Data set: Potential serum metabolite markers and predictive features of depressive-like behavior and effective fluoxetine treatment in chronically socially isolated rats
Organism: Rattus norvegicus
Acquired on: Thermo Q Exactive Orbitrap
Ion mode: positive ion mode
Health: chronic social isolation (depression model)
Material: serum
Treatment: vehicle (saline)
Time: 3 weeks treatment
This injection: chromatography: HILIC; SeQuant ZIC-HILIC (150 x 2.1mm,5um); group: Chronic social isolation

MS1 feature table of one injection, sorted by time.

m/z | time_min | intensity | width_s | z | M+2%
144.0931 | 2.08 | 4.4e5 | 26 | - | -
116.0617 | 2.08 | 4.4e5 | 26 | - | -
520.3305 | 2.08 | 4.1e5 | 9 | - | -
130.0775 | 2.08 | 3.6e5 | 26 | - | -
178.0415 | 2.08 | 3.2e5 | 26 | - | -
152.0616 | 2.08 | 3.2e5 | 26 | - | -
114.0103 | 2.08 | 3.1e5 | 19 | - | -
209.0434 | 2.08 | 2.8e5 | 22 | - | -
142.0649 | 2.08 | 2.2e5 | 16 | - | -
101.0374 | 2.08 | 2.2e5 | 26 | - | -
167.0386 | 2.08 | 1.9e5 | 26 | - | -
127.0535 | 2.08 | 1.5e5 | 32 | - | -
180.0385 | 2.08 | 1.5e5 | 16 | - | -
143.0726 | 2.08 | 1.4e5 | 26 | - | -
89.0377 | 2.08 | 1.3e5 | 22 | - | -
116.0073 | 2.08 | 1.2e5 | 22 | - | -
66.0339 | 2.08 | 1.2e5 | 59 | - | -
226.0416 | 2.08 | 1.0e5 | 32 | - | -
223.0751 | 2.08 | 1.0e5 | 22 | - | -
67.0538 | 2.08 | 9.7e4 | 29 | - | -
102.0452 | 2.08 | 9.4e4 | 19 | - | -
63.0219 | 2.08 | 5.5e4 | 32 | - | -
151.0306 | 2.13 | 1.5e6 | 26 | 1 | 29
224.0981 | 2.13 | 1.1e6 | 22 | - | -
207.0670 | 2.13 | 8.6e5 | 26 | - | -
298.0960 | 2.13 | 8.1e5 | 10 | - | -
154.0773 | 2.13 | 6.8e5 | 26 | 1 | 18
227.0779 | 2.13 | 5.8e5 | 29 | - | -
447.1586 | 2.13 | 4.4e5 | 22 | 1 | 77
152.0259 | 2.13 | 3.2e5 | 26 | - | -
172.0878 | 2.13 | 3.2e5 | 29 | - | -
182.0363 | 2.13 | 2.7e5 | 26 | - | -
142.0229 | 2.13 | 2.7e5 | 32 | - | -
167.0733 | 2.13 | 2.1e5 | 16 | - | -
171.0800 | 2.13 | 1.6e5 | 29 | - | -
154.0229 | 2.13 | 9.5e4 | 29 | - | -
128.0574 | 2.13 | 9.1e4 | 22 | - | -
122.9984 | 2.13 | 8.8e4 | 29 | - | -
184.0334 | 2.13 | 6.5e4 | 32 | - | -
225.0810 | 2.19 | 1.8e6 | 29 | - | -
224.1014 | 2.19 | 5.4e5 | 32 | - | -
207.0650 | 2.19 | 4.3e5 | 36 | - | -
170.0808 | 2.19 | 2.6e5 | 23 | - | -
219.1737 | 2.19 | 2.5e5 | 13 | - | -
98.9993 | 2.19 | 1.3e5 | 22 | - | -
108.0680 | 2.24 | 3.7e5 | 130 | - | -
116.1068 | 2.24 | 7.7e4 | 91 | - | -
164.0373 | 2.24 | 6.8e4 | 26 | - | -
76.0392 | 2.24 | 6.6e4 | 13 | - | -
564.3579 | 2.29 | 2.2e5 | 13 | - | -
83.0644 | 2.29 | 2.2e5 | 23 | - | -
226.1433 | 2.29 | 9.9e4 | 17 | - | -
83.0805 | 2.29 | 8.4e4 | 55 | - | -
141.1020 | 2.35 | 1.7e5 | 20 | - | -
272.0593 | 2.35 | 1.2e5 | 13 | - | -
126.0217 | 2.35 | 1.1e5 | 16 | - | -
244.1175 | 2.35 | 6.2e4 | 33 | - | -
83.0757 | 2.35 | 3.4e4 | 26 | - | -
104.1068 | 2.40 | 1.3e6 | 20 | 1 | -
250.0929 | 2.40 | 1.2e6 | 10 | - | -
74.0963 | 2.40 | 5.5e5 | 75 | 1 | -
342.3357 | 2.40 | 3.8e5 | 33 | - | -
231.1334 | 2.40 | 3.6e5 | 10 | - | -
198.0758 | 2.40 | 3.0e5 | 33 | - | -
134.0809 | 2.40 | 2.9e5 | 13 | - | -
454.2091 | 2.40 | 2.6e5 | 10 | - | -
125.0707 | 2.40 | 2.1e5 | 13 | - | -
370.3669 | 2.40 | 2.0e5 | 33 | 1 | -
366.3356 | 2.40 | 1.8e5 | 17 | - | -
160.0966 | 2.40 | 1.5e5 | 13 | - | -
136.0616 | 2.40 | 1.3e5 | 26 | - | -
145.0967 | 2.40 | 1.1e5 | 29 | - | -
388.1322 | 2.40 | 1.1e5 | 26 | - | -
147.0914 | 2.40 | 9.5e4 | 10 | - | -
309.0988 | 2.40 | 9.0e4 | 13 | - | -
128.0704 | 2.40 | 8.7e4 | 39 | - | -
368.3513 | 2.40 | 8.0e4 | 30 | - | -
209.0916 | 2.40 | 7.9e4 | 26 | - | -
390.3355 | 2.40 | 7.9e4 | 20 | - | -
118.1224 | 2.40 | 7.2e4 | 10 | - | -
144.1017 | 2.40 | 5.7e4 | 39 | - | -
83.0475 | 2.40 | 4.0e4 | 33 | - | -
109.0714 | 2.40 | 3.3e4 | 26 | - | -
129.1021 | 2.40 | 2.9e4 | 30 | - | -
230.2109 | 2.40 | 2.6e4 | 20 | - | -
144.9819 | 2.46 | 1.4e6 | 23 | 1 | 44
116.0704 | 2.46 | 1.2e6 | 33 | 1 | -
217.1180 | 2.46 | 8.1e5 | 13 | - | -
83.0576 | 2.46 | 4.9e5 | 20 | - | -
146.0809 | 2.46 | 4.8e5 | 13 | - | -
261.1439 | 2.46 | 4.0e5 | 13 | - | -
440.1937 | 2.46 | 3.8e5 | 13 | - | -
158.0809 | 2.46 | 2.7e5 | 17 | - | -
176.0915 | 2.46 | 2.7e5 | 17 | - | -
238.1067 | 2.46 | 2.3e5 | 10 | - | -
195.0761 | 2.46 | 2.3e5 | 13 | - | -
484.2200 | 2.46 | 1.8e5 | 10 | - | -
223.1438 | 2.46 | 1.7e5 | 13 | - | -
351.0159 | 2.46 | 1.7e5 | 13 | - | -
442.1901 | 2.46 | 1.2e5 | 10 | - | -
241.1540 | 2.46 | 1.0e5 | 13 | - | -
112.0755 | 2.46 | 8.8e4 | 13 | - | -
269.1487 | 2.46 | 8.5e4 | 13 | - | -
175.1074 | 2.46 | 7.0e4 | 13 | - | -
369.3515 | 2.46 | 4.6e4 | 33 | - | -
189.1231 | 2.46 | 4.4e4 | 26 | - | -
81.0421 | 2.46 | 4.1e4 | 30 | - | -
169.0969 | 2.46 | 3.1e4 | 13 | - | -
133.1050 | 2.46 | 2.8e4 | 30 | - | -
167.0812 | 2.46 | 2.2e4 | 17 | - | -
190.0165 | 2.51 | 9.1e5 | 13 | - | -
281.1489 | 2.51 | 3.7e5 | 13 | - | -
167.0734 | 2.51 | 1.8e5 | 16 | - | -
510.2687 | 2.51 | 1.6e5 | 13 | - | -
202.1070 | 2.51 | 1.4e5 | 17 | - | -
236.0583 | 2.51 | 7.7e4 | 13 | - | -
387.1389 | 2.51 | 7.2e4 | 23 | - | -
126.0547 | 2.51 | 6.0e4 | 26 | - | -
151.0751 | 2.51 | 5.5e4 | 16 | - | -
172.0965 | 2.51 | 5.4e4 | 13 | - | -
100.0391 | 2.51 | 4.1e4 | 33 | - | -
184.0965 | 2.51 | 3.8e4 | 20 | - | -
148.1118 | 2.51 | 2.3e4 | 13 | - | -
88.0391 | 2.57 | 5.4e5 | 121 | - | -
61.0398 | 2.57 | 4.5e5 | 55 | - | -
307.0739 | 2.57 | 3.4e5 | 13 | - | -
88.0756 | 2.57 | 2.2e5 | 36 | - | -
144.0652 | 2.57 | 2.0e5 | 10 | - | -
264.1436 | 2.57 | 2.0e5 | 30 | 1 | -
608.3842 | 2.57 | 1.6e5 | 13 | - | -
182.9849 | 2.57 | 1.2e5 | 87 | - | -
162.0759 | 2.57 | 1.2e5 | 13 | - | -
96.0442 | 2.57 | 1.2e5 | 17 | - | -
194.1174 | 2.57 | 6.4e4 | 33 | - | -
627.5329 | 2.57 | 6.2e4 | 30 | - | -
128.1068 | 2.57 | 4.1e4 | 33 | - | -
265.1097 | 2.57 | 3.8e4 | 16 | - | -
108.0806 | 2.57 | 3.7e4 | 26 | - | -
294.2270 | 2.57 | 2.8e4 | 16 | - | -
131.0895 | 2.57 | 2.5e4 | 30 | - | -
331.9861 | 2.63 | 5.9e5 | 13 | - | -
329.9883 | 2.63 | 4.6e5 | 13 | - | -
168.0765 | 2.63 | 2.4e5 | 13 | - | -
267.0969 | 2.63 | 2.3e5 | 13 | - | -
140.0704 | 2.63 | 1.5e5 | 16 | - | -
120.0806 | 2.63 | 1.3e5 | 17 | - | -
626.4610 | 2.63 | 1.3e5 | 13 | - | -
171.1489 | 2.63 | 1.3e5 | 43 | - | -
340.1571 | 2.63 | 1.2e5 | 13 | - | -
183.0762 | 2.63 | 9.6e4 | 10 | - | -
284.2215 | 2.63 | 7.7e4 | 13 | - | -
245.1125 | 2.63 | 7.3e4 | 17 | - | -
222.0676 | 2.63 | 5.6e4 | 33 | - | -
243.1333 | 2.63 | 5.6e4 | 20 | - | -
171.1377 | 2.63 | 5.5e4 | 30 | - | -
226.1066 | 2.63 | 5.5e4 | 26 | - | -
158.1173 | 2.63 | 4.6e4 | 23 | - | -
201.1020 | 2.63 | 4.5e4 | 17 | - | -
141.1132 | 2.63 | 4.3e4 | 33 | - | -
217.0968 | 2.63 | 4.2e4 | 30 | - | -
133.0758 | 2.63 | 3.8e4 | 17 | - | -
260.1488 | 2.63 | 3.7e4 | 13 | - | -
213.9826 | 2.63 | 3.6e4 | 23 | - | -
124.0585 | 2.63 | 3.1e4 | 20 | - | -
123.0804 | 2.63 | 3.0e4 | 26 | - | -
147.9835 | 2.63 | 3.0e4 | 23 | - | -
71.0127 | 2.63 | 2.7e4 | 26 | - | -
887.5618 | 2.63 | 2.0e4 | 13 | - | -
170.0808 | 2.68 | 6.7e5 | 10 | - | -
373.1338 | 2.68 | 6.0e5 | 13 | - | -
429.3718 | 2.68 | 3.5e5 | 33 | 1 | -
108.0476 | 2.68 | 3.3e5 | 16 | - | -
98.0599 | 2.68 | 3.2e5 | 129 | - | -
90.0371 | 2.68 | 3.1e5 | 13 | - | -
375.1304 | 2.68 | 2.5e5 | 13 | - | -
210.1485 | 2.68 | 1.5e5 | 16 | - | -
206.1020 | 2.68 | 1.3e5 | 16 | - | -
258.0790 | 2.68 | 1.1e5 | 13 | - | -
601.2644 | 2.68 | 8.5e4 | 13 | - | -
398.0994 | 2.68 | 6.0e4 | 13 | - | -
212.1488 | 2.68 | 4.7e4 | 23 | - | -
180.1016 | 2.68 | 4.0e4 | 30 | - | -
278.0936 | 2.68 | 3.5e4 | 30 | - | -
323.1528 | 2.68 | 3.5e4 | 13 | - | -
136.0214 | 2.68 | 2.7e4 | 30 | - | -
204.1226 | 2.68 | 2.7e4 | 17 | - | -
240.0782 | 2.73 | 1.4e6 | 33 | 1 | -
129.0657 | 2.73 | 1.1e6 | 13 | - | -
132.0476 | 2.73 | 5.1e5 | 13 | - | -
127.0388 | 2.73 | 4.6e5 | 13 | - | -
598.4301 | 2.73 | 4.5e5 | 16 | 1 | -
384.1199 | 2.73 | 2.2e5 | 13 | - | -
104.0705 | 2.73 | 2.1e5 | 20 | - | -
405.3714 | 2.73 | 1.5e5 | 13 | - | -
228.1954 | 2.73 | 1.2e5 | 30 | - | -
255.1123 | 2.73 | 8.1e4 | 16 | - | -
152.0703 | 2.73 | 7.7e4 | 30 | - | -
195.0570 | 2.73 | 7.6e4 | 13 | - | -
480.2118 | 2.73 | 6.3e4 | 10 | - | -
79.0415 | 2.73 | 5.9e4 | 30 | - | -
152.1068 | 2.73 | 5.8e4 | 33 | - | -
447.3824 | 2.73 | 5.4e4 | 20 | - | -
103.9550 | 2.73 | 5.3e4 | 30 | - | -
244.1903 | 2.73 | 4.9e4 | 13 | - | -
304.1570 | 2.73 | 4.9e4 | 17 | - | -
200.0914 | 2.73 | 4.6e4 | 10 | - | -
154.0690 | 2.73 | 4.5e4 | 30 | - | -
382.1041 | 2.73 | 4.3e4 | 17 | - | -
182.0089 | 2.73 | 3.5e4 | 30 | - | -
350.2681 | 2.73 | 3.2e4 | 26 | - | -
338.3411 | 2.73 | 3.1e4 | 23 | - | -
222.1132 | 2.73 | 2.8e4 | 20 | - | -
292.0919 | 2.73 | 2.5e4 | 13 | - | -
163.0500 | 2.79 | 1.4e6 | 13 | - | -
251.0843 | 2.79 | 8.0e5 | 13 | - | -
61.0396 | 2.79 | 6.6e5 | 45 | - | -
118.0861 | 2.79 | 5.7e5 | 113 | - | -
144.0653 | 2.79 | 3.8e5 | 16 | - | -
245.0948 | 2.79 | 3.6e5 | 10 | 1 | -
171.0842 | 2.79 | 2.5e5 | 13 | - | -
147.0551 | 2.79 | 2.1e5 | 10 | - | -
181.0969 | 2.79 | 2.0e5 | 10 | - | -
72.0807 | 2.79 | 1.3e5 | 39 | - | -
204.0865 | 2.79 | 1.3e5 | 23 | - | -
124.0756 | 2.79 | 1.3e5 | 16 | - | -
219.0944 | 2.79 | 1.1e5 | 13 | - | -
384.3462 | 2.79 | 6.9e4 | 30 | - | -
182.0809 | 2.79 | 6.8e4 | 10 | - | -
87.0551 | 2.79 | 6.5e4 | 10 | - | -
227.1021 | 2.79 | 6.1e4 | 13 | - | -
93.0446 | 2.79 | 3.3e4 | 33 | - | -
219.1124 | 2.79 | 3.0e4 | 20 | - | -
414.1303 | 2.84 | 6.1e5 | 13 | - | -
60.0446 | 2.84 | 6.0e5 | 68 | - | -
64.0159 | 2.84 | 4.3e5 | 29 | - | -
105.0422 | 2.84 | 3.7e5 | 36 | - | -
168.0652 | 2.84 | 3.1e5 | 10 | - | -
208.0966 | 2.84 | 3.0e5 | 23 | - | -
213.1232 | 2.84 | 2.8e5 | 13 | - | -
148.0390 | 2.84 | 2.8e5 | 13 | - | -
170.1172 | 2.84 | 1.7e5 | 20 | - | -
83.0687 | 2.84 | 1.1e5 | 29 | - | -
195.1125 | 2.90 | 1.1e6 | 16 | - | -
166.0491 | 2.90 | 9.6e5 | 29 | - | -
86.0962 | 2.90 | 4.7e5 | 42 | - | -
146.0598 | 2.90 | 4.5e5 | 10 | - | -
67.0417 | 2.90 | 2.9e5 | 129 | - | -
70.0651 | 2.90 | 9.4e4 | 39 | - | -
217.1177 | 2.95 | 1.7e6 | 16 | - | -
454.2093 | 2.95 | 1.6e6 | 13 | - | -
163.0569 | 2.95 | 1.0e6 | 13 | - | -
171.0761 | 2.95 | 3.2e5 | 13 | - | -
116.0526 | 3.01 | 1.8e6 | 13 | - | -
144.9819 | 3.01 | 1.4e6 | 39 | - | -
749.2031 | 3.01 | 1.1e6 | 13 | - | -
145.0315 | 3.01 | 8.8e5 | 13 | - | -
84.0572 | 3.06 | 8.5e5 | 123 | - | -
554.1526 | 3.06 | 8.1e5 | 13 | - | -
357.1562 | 3.06 | 8.0e5 | 13 | - | -
238.1333 | 3.06 | 6.2e5 | 29 | - | -
120.0653 | 3.06 | 4.5e5 | 26 | - | -
240.1336 | 3.06 | 3.6e5 | 19 | - | -
166.0341 | 3.06 | 3.4e5 | 19 | - | -
106.0648 | 3.06 | 1.7e5 | 19 | - | -
238.1224 | 3.11 | 1.6e6 | 22 | - | -
115.0531 | 3.11 | 1.6e6 | 22 | 1 | -
238.1422 | 3.11 | 1.6e6 | 16 | - | -
154.0773 | 3.11 | 1.5e6 | 16 | - | -
238.0608 | 3.11 | 1.4e6 | 26 | - | -
138.9943 | 3.11 | 1.0e6 | 19 | - | -
475.1899 | 3.11 | 8.7e5 | 22 | - | -
130.0774 | 3.11 | 6.4e5 | 22 | - | -
248.0835 | 3.11 | 6.2e5 | 16 | - | -
237.0915 | 3.11 | 6.1e5 | 13 | - | -
177.0462 | 3.11 | 5.5e5 | 32 | - | -
142.0230 | 3.11 | 5.2e5 | 19 | - | -
114.0103 | 3.11 | 5.0e5 | 19 | - | -
240.0544 | 3.11 | 4.7e5 | 19 | - | -
416.1093 | 3.11 | 3.8e5 | 32 | - | -
125.0205 | 3.11 | 3.2e5 | 22 | - | -
167.0389 | 3.11 | 3.0e5 | 22 | - | -
115.0504 | 3.11 | 2.9e5 | 16 | - | -
125.0096 | 3.11 | 2.4e5 | 26 | - | -
154.0415 | 3.11 | 2.4e5 | 29 | - | -
179.0254 | 3.11 | 2.3e5 | 38 | - | -
115.0482 | 3.11 | 2.0e5 | 13 | - | -
156.0806 | 3.11 | 1.7e5 | 19 | - | -
103.0530 | 3.11 | 1.6e5 | 26 | - | -
495.6520 | 3.11 | 1.6e5 | 32 | - | -
125.0070 | 3.11 | 1.4e5 | 19 | - | -
140.0259 | 3.17 | 1.8e6 | 19 | - | -
153.0695 | 3.17 | 1.7e6 | 19 | 1 | -
141.0099 | 3.17 | 1.5e6 | 19 | - | -
168.0805 | 3.17 | 1.0e6 | 22 | - | -
116.0611 | 3.17 | 1.0e6 | 26 | - | -
143.0853 | 3.17 | 9.1e5 | 16 | - | -
144.0930 | 3.17 | 6.3e5 | 19 | - | -
101.0374 | 3.17 | 6.2e5 | 19 | - | -
118.0649 | 3.17 | 6.2e5 | 22 | - | -
477.1866 | 3.17 | 5.6e5 | 22 | - | -
172.0878 | 3.17 | 4.9e5 | 16 | - | -
137.0141 | 3.17 | 4.8e5 | 19 | - | -
149.0146 | 3.17 | 4.5e5 | 16 | - | -
143.0070 | 3.17 | 4.3e5 | 22 | - | -
185.1197 | 3.17 | 4.1e5 | 19 | - | -
79.0289 | 3.17 | 4.1e5 | 120 | - | -
191.0619 | 3.17 | 4.0e5 | 13 | - | -
130.0729 | 3.17 | 4.0e5 | 22 | - | -
142.0774 | 3.17 | 3.8e5 | 26 | - | -
91.9497 | 3.17 | 3.2e5 | 16 | - | -
138.0092 | 3.17 | 3.2e5 | 22 | - | -
60.2738 | 3.17 | 3.1e5 | 19 | - | -
144.0565 | 3.17 | 2.9e5 | 22 | - | -
182.0364 | 3.17 | 2.7e5 | 26 | - | -
141.0695 | 3.17 | 2.5e5 | 35 | - | -
171.0800 | 3.17 | 2.5e5 | 22 | - | -
91.0531 | 3.17 | 2.4e5 | 22 | - | -
67.0537 | 3.17 | 2.1e5 | 22 | - | -
127.0533 | 3.17 | 2.0e5 | 26 | - | -
102.0451 | 3.17 | 2.0e5 | 22 | - | -
77.0375 | 3.17 | 1.7e5 | 26 | - | -
719.1939 | 3.22 | 7.6e5 | 13 | - | -
192.0569 | 3.22 | 2.1e5 | 26 | - | -
144.0888 | 3.22 | 2.1e5 | 22 | - | -
179.0433 | 3.22 | 1.9e5 | 39 | - | -
83.0676 | 3.22 | 1.2e5 | 42 | - | -
264.0530 | 3.27 | 1.6e6 | 19 | - | -
267.1153 | 3.27 | 1.3e6 | 10 | - | -
83.0627 | 3.27 | 5.9e5 | 42 | - | -
83.0629 | 3.33 | 6.7e5 | 19 | - | -
205.0413 | 3.38 | 5.0e5 | 13 | - | -
368.4243 | 3.38 | 3.6e5 | 10 | - | -
207.0393 | 3.38 | 1.7e5 | 16 | - | -
88.0756 | 3.38 | 1.2e5 | 32 | - | -
640.4403 | 3.43 | 9.5e5 | 16 | 1 | -
170.1172 | 3.43 | 3.5e5 | 26 | - | -
152.0703 | 3.43 | 3.2e5 | 13 | - | -
335.0210 | 3.43 | 3.0e5 | 19 | - | -
414.1302 | 3.43 | 2.5e5 | 19 | - | -
280.0476 | 3.43 | 1.9e5 | 16 | - | -
208.0966 | 3.43 | 1.8e5 | 22 | - | -
267.1333 | 3.43 | 1.8e5 | 16 | - | -
350.2680 | 3.43 | 1.7e5 | 16 | - | -
389.2241 | 3.43 | 9.3e4 | 19 | - | -
148.0754 | 3.43 | 8.1e4 | 13 | - | -
61.0348 | 3.49 | 6.5e5 | 16 | - | -
219.1739 | 3.49 | 4.1e5 | 29 | - | -
227.1021 | 3.49 | 4.1e5 | 32 | - | -
101.0789 | 3.49 | 1.3e5 | 19 | - | -
773.5253 | 3.49 | 1.1e5 | 16 | - | -
228.1955 | 3.49 | 1.0e5 | 19 | - | -
194.1174 | 3.49 | 8.1e4 | 22 | - | -
284.3304 | 3.54 | 1.7e6 | 13 | 1 | -
103.0630 | 3.54 | 1.2e6 | 13 | - | -
272.2577 | 3.54 | 1.8e5 | 16 | - | -
488.0630 | 3.54 | 1.6e5 | 16 | - | -
846.4863 | 3.54 | 1.0e5 | 16 | - | -
165.0463 | 3.59 | 1.3e6 | 13 | - | -
61.0422 | 3.59 | 1.1e6 | 16 | - | -
225.0813 | 3.59 | 9.7e5 | 10 | - | -
665.1474 | 3.59 | 9.3e5 | 10 | - | -
165.0277 | 3.59 | 8.7e5 | 13 | - | -
167.0069 | 3.59 | 6.9e5 | 13 | - | -
191.0432 | 3.59 | 6.2e5 | 13 | - | -
141.0099 | 3.59 | 6.1e5 | 13 | - | -
153.0696 | 3.59 | 6.1e5 | 13 | - | -
140.0259 | 3.59 | 5.8e5 | 13 | - | -
248.0834 | 3.59 | 5.5e5 | 16 | - | -
138.9943 | 3.59 | 5.1e5 | 13 | - | -
61.0461 | 3.59 | 3.9e5 | 13 | - | -
153.0274 | 3.59 | 2.6e5 | 13 | - | -
164.0340 | 3.59 | 2.4e5 | 13 | - | -
102.0706 | 3.59 | 2.4e5 | 13 | - | -
270.3145 | 3.59 | 1.7e5 | 16 | - | -
300.2523 | 3.59 | 1.5e5 | 19 | - | -
121.0282 | 3.65 | 1.6e6 | 13 | - | -
139.0500 | 3.65 | 1.4e6 | 13 | 1 | -
242.2835 | 3.65 | 1.2e6 | 13 | - | -
363.2090 | 3.65 | 9.9e5 | 13 | - | -
253.0481 | 3.65 | 6.9e5 | 16 | - | -
196.0601 | 3.65 | 6.8e5 | 13 | - | -
314.3409 | 3.65 | 5.0e5 | 13 | - | -
305.1674 | 3.65 | 4.7e5 | 13 | - | -
402.1300 | 3.65 | 3.6e5 | 29 | 1 | 24
134.0598 | 3.65 | 1.9e5 | 13 | - | -
370.3670 | 3.65 | 1.8e5 | 13 | - | -
429.3717 | 3.65 | 1.7e5 | 29 | - | -
459.0973 | 3.65 | 1.4e5 | 16 | - | -
128.0704 | 3.65 | 5.2e4 | 22 | - | -
244.1904 | 3.70 | 3.4e5 | 42 | - | -
244.0272 | 3.70 | 2.7e5 | 16 | - | -
294.0633 | 3.70 | 2.2e5 | 16 | - | -
123.0853 | 3.70 | 1.1e5 | 26 | - | -
214.2528 | 3.75 | 1.3e6 | 10 | - | -
144.0653 | 3.75 | 4.0e5 | 49 | - | -
101.0708 | 3.81 | 1.4e5 | 69 | - | -
221.1314 | 3.86 | 7.8e5 | 20 | - | -
256.0908 | 3.86 | 7.7e5 | 13 | - | -
105.0690 | 3.86 | 6.4e5 | 16 | - | -
126.0547 | 3.86 | 3.4e5 | 16 | - | -
